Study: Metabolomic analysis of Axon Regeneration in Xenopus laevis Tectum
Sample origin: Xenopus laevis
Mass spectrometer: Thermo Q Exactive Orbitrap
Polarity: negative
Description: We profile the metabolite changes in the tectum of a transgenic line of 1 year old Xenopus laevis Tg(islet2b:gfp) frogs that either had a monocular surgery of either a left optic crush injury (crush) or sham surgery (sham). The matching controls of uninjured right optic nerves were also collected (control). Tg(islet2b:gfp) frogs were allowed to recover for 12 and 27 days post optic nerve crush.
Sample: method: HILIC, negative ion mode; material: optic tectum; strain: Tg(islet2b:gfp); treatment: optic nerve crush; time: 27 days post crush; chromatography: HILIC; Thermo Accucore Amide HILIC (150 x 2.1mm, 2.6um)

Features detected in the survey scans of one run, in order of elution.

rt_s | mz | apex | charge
318 | 159.8780 | 8.4e3 | -
318 | 182.8339 | 8.3e3 | -
318 | 282.0381 | 8.1e3 | -
318 | 270.0655 | 7.5e3 | -
318 | 120.9278 | 7.3e3 | -
318 | 264.9347 | 7.2e3 | -
318 | 162.7832 | 7.0e3 | -
318 | 166.8599 | 6.8e3 | -
318 | 254.8324 | 6.8e3 | -
318 | 162.8259 | 6.7e3 | -
318 | 265.1482 | 6.7e3 | -
318 | 196.9119 | 6.3e3 | -
318 | 345.1836 | 6.3e3 | -
318 | 182.8994 | 6.2e3 | -
318 | 280.9087 | 6.1e3 | -
318 | 231.0709 | 5.8e3 | -
318 | 321.1030 | 5.8e3 | -
318 | 124.8846 | 5.8e3 | -
318 | 90.9934 | 5.7e3 | -
318 | 164.0039 | 5.7e3 | -
318 | 142.9808 | 5.5e3 | -
318 | 167.8332 | 5.2e3 | -
318 | 188.9147 | 5.0e3 | -
318 | 263.9773 | 4.9e3 | -
318 | 789.4979 | 4.9e3 | -
318 | 213.8025 | 4.8e3 | -
320 | 187.8611 | 1.8e4 | -
322 | 180.8990 | 3.6e4 | -
330 | 128.9585 | 7.2e4 | -
330 | 82.9706 | 6.2e4 | -
330 | 190.9279 | 3.0e4 | -
330 | 118.9297 | 2.5e4 | -
330 | 92.0058 | 2.0e4 | -
330 | 92.9268 | 1.6e4 | -
330 | 196.9465 | 1.2e4 | -
330 | 108.9008 | 1.1e4 | -
330 | 93.0067 | 9.9e3 | -
330 | 94.9238 | 9.5e3 | -
330 | 110.8979 | 8.9e3 | -
330 | 120.9267 | 8.5e3 | -
330 | 189.9310 | 6.5e3 | -
330 | 219.8551 | 6.1e3 | -
332 | 204.9437 | 8.1e3 | -
332 | 186.9176 | 7.9e3 | -
332 | 157.8717 | 7.3e3 | -
332 | 258.9161 | 6.2e3 | -
332 | 146.9377 | 5.3e3 | -
332 | 248.8871 | 5.2e3 | -
332 | 307.9607 | 4.9e3 | -
333 | 221.0526 | 1.4e4 | -
335 | 215.0324 | 9.0e3 | -
335 | 223.0497 | 7.4e3 | -
335 | 299.0693 | 4.8e3 | -
336 | 231.0815 | 1.3e4 | -
338 | 180.9724 | 3.0e4 | 1
342 | 180.9724 | 7.4e4 | -
342 | 102.9556 | 3.9e4 | -
342 | 248.9605 | 2.9e4 | -
342 | 128.9585 | 2.6e4 | -
342 | 170.9435 | 1.7e4 | -
342 | 316.9480 | 1.5e4 | -
342 | 104.9527 | 1.4e4 | -
342 | 238.9315 | 1.3e4 | -
342 | 264.9346 | 8.6e3 | -
342 | 127.0002 | 6.5e3 | -
342 | 332.9221 | 6.2e3 | -
342 | 172.9405 | 5.5e3 | -
347 | 91.0024 | 6.4e4 | -
351 | 128.9585 | 1.1e4 | -
352 | 102.9556 | 9.5e3 | -
353 | 190.9279 | 9.1e3 | -
355 | 264.9346 | 7.9e3 | -
355 | 127.0002 | 6.9e3 | -
355 | 132.8668 | 5.8e3 | -
355 | 104.9527 | 5.7e3 | -
358 | 102.9556 | 1.8e4 | -
358 | 172.9405 | 5.4e3 | -
358 | 180.8990 | 5.3e3 | -
358 | 254.9057 | 4.9e3 | -
360 | 248.9605 | 2.7e4 | -
360 | 170.9435 | 1.5e4 | -
360 | 238.9316 | 1.5e4 | -
360 | 105.0181 | 9.2e3 | -
360 | 221.0526 | 7.5e3 | -
360 | 82.9706 | 7.3e3 | -
360 | 170.8701 | 6.6e3 | -
360 | 306.9194 | 6.1e3 | -
360 | 332.9222 | 5.4e3 | -
360 | 231.0816 | 5.0e3 | -
361 | 91.0024 | 7.8e4 | -
363 | 180.9724 | 6.9e4 | 1
363 | 80.9736 | 6.0e4 | -
363 | 102.9556 | 4.0e4 | -
363 | 172.0873 | 3.4e4 | -
363 | 105.0182 | 2.0e4 | -
363 | 128.9585 | 2.0e4 | -
363 | 316.9481 | 1.3e4 | -
363 | 104.9527 | 1.2e4 | -
363 | 196.9465 | 1.1e4 | -
363 | 113.9878 | 7.8e3 | -
